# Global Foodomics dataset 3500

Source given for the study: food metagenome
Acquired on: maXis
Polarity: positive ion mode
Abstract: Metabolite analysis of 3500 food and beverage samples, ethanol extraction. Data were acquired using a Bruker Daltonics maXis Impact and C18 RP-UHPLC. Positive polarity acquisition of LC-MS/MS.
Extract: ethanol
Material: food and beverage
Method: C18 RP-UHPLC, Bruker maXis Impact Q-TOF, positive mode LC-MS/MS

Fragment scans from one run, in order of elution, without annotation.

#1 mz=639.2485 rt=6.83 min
<pre>
639.2460:100
329.1762:35
209.0818:29
301.1849:17
311.0857:17
156.0793:15
311.1430:15
330.1783:14
193.0851:14
323.1527:14
502.1907:13
484.1821:13
420.2152:13
137.0590:12
273.1886:11
223.0984:10
309.1347:10
353.1747:10
295.1164:10
375.2194:10
237.1095:10
265.1064:9
181.0852:9
215.1087:8
125.0608:8
218.0232:8
157.0194:8
452.2081:8
156.0125:8
251.0924:7
307.1901:7
123.0420:7
307.1485:7
283.1702:7
111.0817:7
225.1310:7
</pre>

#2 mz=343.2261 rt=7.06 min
<pre>
343.2257:100
123.0832:11
123.0431:10
197.0807:9
209.0799:7
153.0935:7
137.0999:7
237.1121:5
119.0862:5
109.1033:5
111.0448:5
81.0726:5
97.0674:5
137.0614:4
97.0265:4
125.0609:4
183.0859:4
197.1118:4
285.1808:4
95.0856:3
169.0854:3
268.1744:3
175.0290:3
</pre>

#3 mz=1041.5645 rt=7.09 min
<pre>
377.1719:100
378.1752:22
709.3676:12
710.3704:5
379.1788:3
</pre>

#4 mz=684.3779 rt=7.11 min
<pre>
355.1899:100
356.1933:16
309.1846:11
287.2027:5
353.1745:4
373.2001:4
</pre>

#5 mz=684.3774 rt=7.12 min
<pre>
355.1896:100
356.1930:16
309.1847:13
287.2021:5
373.1997:4
353.1735:4
310.1878:2
</pre>

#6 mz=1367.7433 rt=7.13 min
<pre>
703.3509:100
1035.5463:44
704.3549:41
1036.5493:30
721.3616:17
705.3569:12
1037.5548:10
722.3652:7
675.3579:7
676.3619:3
657.3481:3
1038.5535:3
706.3605:2
723.3688:2
</pre>

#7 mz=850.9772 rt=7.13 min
<pre>
287.2028:100
495.2767:57
472.2744:41
703.3515:40
518.2791:39
495.7787:37
518.7816:29
205.1243:29
472.7760:25
449.2714:19
704.3533:18
191.1086:18
675.3580:18
288.2064:17
496.2810:13
519.2835:12
449.7726:11
473.2766:10
657.3453:9
676.3618:8
338.1843:8
721.3612:8
315.1870:6
705.3565:5
217.1238:4
324.1847:4
450.2762:4
629.3530:4
206.1284:4
519.7830:4
338.6850:3
722.3666:3
658.3500:3
496.7803:3
289.2093:3
192.1125:3
</pre>

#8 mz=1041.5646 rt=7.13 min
<pre>
377.1721:100
378.1755:22
709.3678:10
710.3727:5
379.1783:3
</pre>

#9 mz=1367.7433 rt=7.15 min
<pre>
703.3512:100
1035.5487:43
704.3546:42
1036.5494:31
721.3616:20
1037.5522:12
675.3577:10
705.3592:10
722.3625:5
657.3453:3
676.3617:3
1038.5564:2
371.1632:2
723.3674:2
706.3547:2
</pre>

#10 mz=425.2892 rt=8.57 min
<pre>
425.2890:100
123.0426:13
237.1099:11
181.0852:5
209.0802:4
221.1156:4
223.0959:4
179.0705:3
177.0913:3
235.1037:3
121.0645:3
239.0913:2
163.0771:2
123.0809:2
295.1542:2
191.0712:2
423.2395:2
193.0874:2
197.0848:2
267.1243:2
125.0956:2
139.0763:2
167.0727:2
111.0470:2
361.3128:2
111.0801:2
159.1178:2
113.0604:2
253.1109:2
161.0964:2
235.1316:1
251.0892:1
165.0577:1
293.1360:1
119.0842:1
131.0731:1
</pre>

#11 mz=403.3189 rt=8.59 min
<pre>
403.3210:100
171.1390:15
137.0614:11
197.0791:9
121.0639:9
123.0429:8
95.0882:8
193.0831:6
347.2609:6
125.0232:6
211.0963:6
163.0728:6
179.0695:5
185.1360:5
401.1774:5
109.0671:5
139.0767:5
109.1039:5
163.1501:5
237.1137:5
346.2448:5
255.1208:5
311.2990:4
</pre>

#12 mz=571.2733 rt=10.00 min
<pre>
123.0434:100
197.0799:54
237.1117:37
295.1527:32
209.0812:32
253.1058:29
329.1604:29
181.0841:28
311.1478:27
193.0864:24
223.0977:24
179.0705:24
137.0588:23
267.1220:22
211.0986:20
325.1667:18
265.1087:18
195.1020:17
323.1464:17
295.1165:17
109.1031:17
235.1340:17
139.0761:16
309.1345:15
123.0818:15
309.1707:15
151.0745:14
251.0915:14
221.1174:14
313.1585:13
569.2860:13
177.0909:13
251.1248:13
136.0519:12
281.1381:12
111.0807:12
</pre>

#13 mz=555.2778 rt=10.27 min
<pre>
123.0435:100
237.1119:67
181.0855:62
137.0596:60
311.1491:54
295.1543:51
251.1285:51
179.0704:47
197.0795:44
235.1332:30
209.0822:29
163.0739:28
293.1373:26
193.0851:26
295.1140:25
211.0958:25
309.1310:25
309.1658:25
207.1007:24
123.0829:23
179.1079:23
253.1093:22
195.1005:21
277.1451:21
255.1202:21
267.1215:20
279.1215:20
223.0928:19
205.0872:18
239.1268:18
553.2897:17
249.1113:17
279.1573:17
236.1361:16
283.1180:16
235.0969:15
</pre>

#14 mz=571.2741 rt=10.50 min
<pre>
123.0433:100
237.1109:60
137.0588:51
193.0856:49
251.1283:48
311.1475:42
195.1011:40
209.0793:39
181.0859:36
295.1519:35
197.0804:35
267.1206:33
329.1577:30
179.0703:29
223.0958:28
323.1499:27
179.1053:27
255.1204:26
327.1429:25
295.1217:25
279.1244:23
253.1064:23
239.0930:22
177.0914:21
123.0833:21
569.2870:20
571.2729:20
309.1312:19
211.0963:19
125.0220:18
165.0540:18
307.1544:18
309.1693:17
297.1357:17
283.1170:16
251.0908:16
</pre>

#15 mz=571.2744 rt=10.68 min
<pre>
123.0428:100
237.1108:78
137.0587:67
181.0859:65
209.0803:59
193.0847:51
295.1535:50
311.1496:49
197.0801:44
329.1589:43
235.1334:40
121.0645:32
123.0803:31
323.1488:31
267.1223:30
325.1621:30
179.1064:28
195.1014:28
253.1085:27
183.0651:26
165.0537:25
223.0968:25
251.1240:23
265.1069:22
283.1141:22
109.1050:21
221.1187:19
179.0708:18
211.0973:18
309.1301:18
255.1208:18
137.1006:17
271.1189:17
569.3000:17
295.1116:17
207.1030:17
</pre>

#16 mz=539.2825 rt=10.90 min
<pre>
282.2810:100
123.0431:31
237.1119:26
281.2987:22
195.1004:21
299.3069:21
283.2848:19
295.1560:19
537.2571:17
123.0836:17
193.0857:16
209.0814:15
197.0796:14
179.0694:13
279.1231:13
267.1226:12
293.1385:11
139.0765:11
265.1069:11
181.0860:11
137.0605:11
251.1288:10
223.0967:10
109.1036:9
281.1378:9
293.1766:9
207.1008:9
177.0907:8
309.1649:8
109.0678:8
279.1622:8
235.1335:8
295.1205:8
311.1508:7
539.2786:7
249.1090:7
</pre>

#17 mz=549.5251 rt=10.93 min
<pre>
123.0427:100
197.0818:91
531.5140:84
109.1023:70
123.0821:66
237.1124:56
123.1184:54
137.1348:54
95.0875:53
295.1154:53
193.0850:52
121.1020:51
151.1503:51
279.1207:50
547.5089:48
179.0690:48
97.1032:48
99.0460:46
181.0877:45
295.1497:42
137.0600:40
97.0667:39
195.1057:38
271.1174:37
139.0771:37
137.0986:37
165.1666:36
221.1169:36
191.0721:36
532.5188:35
111.0815:35
291.1579:34
253.1071:34
209.0826:34
107.0878:33
139.1128:32
</pre>

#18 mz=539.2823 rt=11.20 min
<pre>
282.2812:100
123.0435:44
237.1123:30
209.0803:29
193.0855:28
251.1261:26
299.3083:26
283.2838:24
295.1180:24
195.1003:24
235.1329:22
537.2568:20
181.0865:19
123.0839:17
97.0661:16
137.0588:15
295.1510:15
179.1063:14
279.1202:14
281.2974:14
309.1298:13
253.1075:13
537.2979:12
223.0958:12
197.0810:11
323.1510:11
163.0753:11
221.1182:11
267.1254:11
253.1398:10
165.0550:10
293.1358:10
351.1791:9
283.1174:9
239.0968:9
537.3407:9
</pre>

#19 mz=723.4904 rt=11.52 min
<pre>
551.3291:100
495.2670:81
607.3905:80
663.4528:56
685.4354:39
608.3959:37
552.3333:33
664.4570:26
496.2699:24
439.2052:16
686.4399:13
609.3998:8
553.3347:7
665.4586:7
123.0432:4
497.2754:3
209.0823:3
440.2072:3
323.1487:3
137.0586:3
237.1138:3
255.1209:3
383.1447:3
123.0816:2
367.1721:2
97.0657:2
365.1968:2
329.1612:2
</pre>

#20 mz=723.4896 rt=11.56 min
<pre>
551.3300:100
495.2675:92
607.3910:91
663.4532:65
685.4367:45
552.3329:40
608.3953:39
664.4569:28
496.2712:27
439.2045:17
686.4407:15
665.4598:8
553.3379:8
609.3987:7
497.2744:5
440.2098:4
197.0802:3
209.0803:3
123.0438:3
237.1139:3
383.1485:2
295.1566:2
</pre>

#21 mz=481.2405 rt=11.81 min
<pre>
479.2778:100
123.0423:61
237.1118:53
193.0851:43
181.0846:37
251.1285:34
224.1207:31
179.0670:30
225.1275:27
123.0819:27
137.0594:27
137.0998:23
235.1314:23
207.1008:22
254.1577:22
179.1060:22
209.0817:21
422.2100:19
99.0445:18
109.1036:18
121.1030:18
221.1150:18
165.0526:17
374.2218:17
249.1112:16
311.1465:16
195.0989:16
123.1196:15
295.1519:15
111.0814:15
481.2418:14
153.0928:14
153.0520:14
139.0794:14
197.0803:13
293.1371:13
</pre>

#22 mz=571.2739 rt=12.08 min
<pre>
123.0431:100
209.0794:58
237.1114:54
137.0587:50
295.1526:43
181.0849:43
329.1576:43
311.1487:42
197.0797:42
193.0848:37
195.0985:33
569.2981:31
283.1212:28
165.0549:27
255.1227:26
251.1262:24
179.0696:23
179.1076:23
323.1503:23
267.1227:21
121.0634:20
279.1261:20
313.1677:19
295.1154:19
97.0654:18
123.0827:18
253.1088:18
183.0650:17
253.1459:16
327.1453:15
293.1747:15
177.0904:15
223.0933:15
313.1296:15
210.0859:14
309.1714:14
</pre>

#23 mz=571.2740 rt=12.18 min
<pre>
123.0439:100
197.0807:63
237.1111:56
209.0817:42
329.1575:35
181.0854:33
195.1033:33
223.0958:28
251.1288:27
137.0603:26
267.1213:26
295.1528:25
313.1638:24
253.1068:24
179.0702:24
193.0853:23
311.1487:22
253.1421:22
323.1490:21
295.1166:21
255.1212:20
325.1616:20
327.1428:19
265.1061:19
309.1336:18
571.2762:18
211.0956:17
277.1472:15
297.1302:15
269.1348:15
569.3020:15
121.0644:15
177.0928:15
283.1201:14
221.1174:14
369.1910:13
</pre>

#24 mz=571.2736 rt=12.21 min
<pre>
123.0432:100
237.1122:62
197.0799:53
137.0590:46
209.0831:44
329.1584:39
311.1499:39
267.1222:39
295.1551:36
195.1006:33
325.1651:33
193.0839:32
181.0863:32
255.1242:28
239.0907:26
211.0975:26
223.0959:25
251.1265:25
179.0696:23
283.1160:22
253.1035:21
139.0758:21
369.1875:21
313.1665:20
221.1158:20
279.1210:19
297.1366:19
295.1161:18
327.1437:18
323.1494:17
569.3010:17
183.0650:16
207.1025:16
179.1065:16
235.1335:15
164.0801:15
</pre>

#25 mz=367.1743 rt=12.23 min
<pre>
237.1121:100
123.0440:87
179.0696:75
209.0801:58
121.0642:44
193.0847:44
367.1752:36
365.1987:27
137.0587:26
293.1359:24
235.0966:22
181.0865:22
307.1572:21
177.0930:21
223.0966:21
221.1160:21
183.0654:20
179.1079:19
307.1163:19
309.1684:19
165.0541:19
365.1558:17
195.1013:16
219.1003:14
249.1127:14
238.1145:13
235.1316:12
224.0983:12
277.1451:11
164.0809:10
197.0834:10
180.0728:10
123.0811:10
291.1199:10
251.1302:10
163.0763:9
</pre>

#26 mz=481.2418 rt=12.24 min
<pre>
237.1116:100
123.0432:82
193.0870:68
181.0862:60
295.1529:49
235.1323:45
479.2827:41
179.0726:40
209.0802:38
251.1262:32
267.1219:31
137.0582:30
195.1011:30
293.1374:29
221.1168:28
223.0979:27
351.1807:26
253.1078:25
165.0562:23
295.1159:22
249.1090:21
163.0757:21
349.1665:19
253.1427:19
123.0844:19
179.1052:19
309.1320:18
265.1064:18
121.0633:18
125.0233:18
279.1201:18
291.1575:17
421.2321:17
279.1604:16
307.1538:15
283.1186:15
</pre>

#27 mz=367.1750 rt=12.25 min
<pre>
237.1120:100
123.0436:65
179.0698:60
209.0811:58
193.0849:45
121.0638:34
137.0582:34
365.1906:31
367.1733:30
195.0991:24
307.1523:23
181.0844:20
223.0974:19
365.1597:19
179.1074:17
235.1324:17
293.1384:17
277.1427:15
235.0953:15
163.0752:15
238.1179:14
177.0884:14
165.0537:14
279.1572:14
307.1166:13
251.0901:13
251.1294:12
183.0635:12
221.1166:10
337.1279:9
197.0785:9
263.1254:9
253.1066:9
291.1589:8
265.1437:8
253.1432:8
</pre>

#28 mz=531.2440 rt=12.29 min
<pre>
123.0436:100
197.0805:84
181.0863:44
179.0693:43
137.0594:43
209.0819:38
529.4156:37
529.4539:37
195.1019:36
267.1227:35
271.1160:33
251.1248:33
283.1190:32
237.1129:31
279.1221:29
193.0860:27
211.0963:26
223.0939:25
529.2658:25
311.1477:24
265.1099:21
529.3708:21
253.1088:18
165.0573:17
207.0999:16
235.1306:16
295.1503:16
121.0653:16
255.1244:15
531.2427:15
269.1358:15
163.0749:15
329.1565:15
307.1531:14
151.0741:14
137.0990:14
</pre>

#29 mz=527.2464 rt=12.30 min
<pre>
123.0440:100
209.0808:83
237.1112:58
267.1219:56
181.0858:51
137.0598:46
193.0861:42
195.1007:40
197.0807:40
223.0954:39
295.1530:33
281.1371:32
253.1091:30
283.1194:27
251.1290:26
163.0744:25
221.1166:24
295.1136:24
179.0691:23
311.1479:22
177.0915:21
253.1431:20
525.3013:20
211.0963:19
235.1311:17
279.1228:17
179.1072:17
265.1053:16
269.1422:16
339.1401:16
255.1188:16
249.1095:15
279.1542:15
165.0526:14
285.1354:14
369.1899:14
</pre>

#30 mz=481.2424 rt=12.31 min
<pre>
123.0435:100
237.1119:76
209.0813:49
181.0866:39
179.0709:37
223.0971:37
479.2622:33
193.0863:33
235.1323:33
295.1534:32
277.1398:31
251.1268:28
293.1383:26
249.1114:25
235.0957:25
481.2397:25
137.0582:24
351.1776:22
221.1160:22
163.0760:22
479.2298:21
263.1277:21
121.0638:19
195.1004:19
253.1062:18
267.1211:18
279.1229:17
197.0798:17
251.0901:17
323.1485:17
281.1409:17
177.0900:16
309.1689:16
391.2090:15
253.1454:15
195.0638:14
</pre>
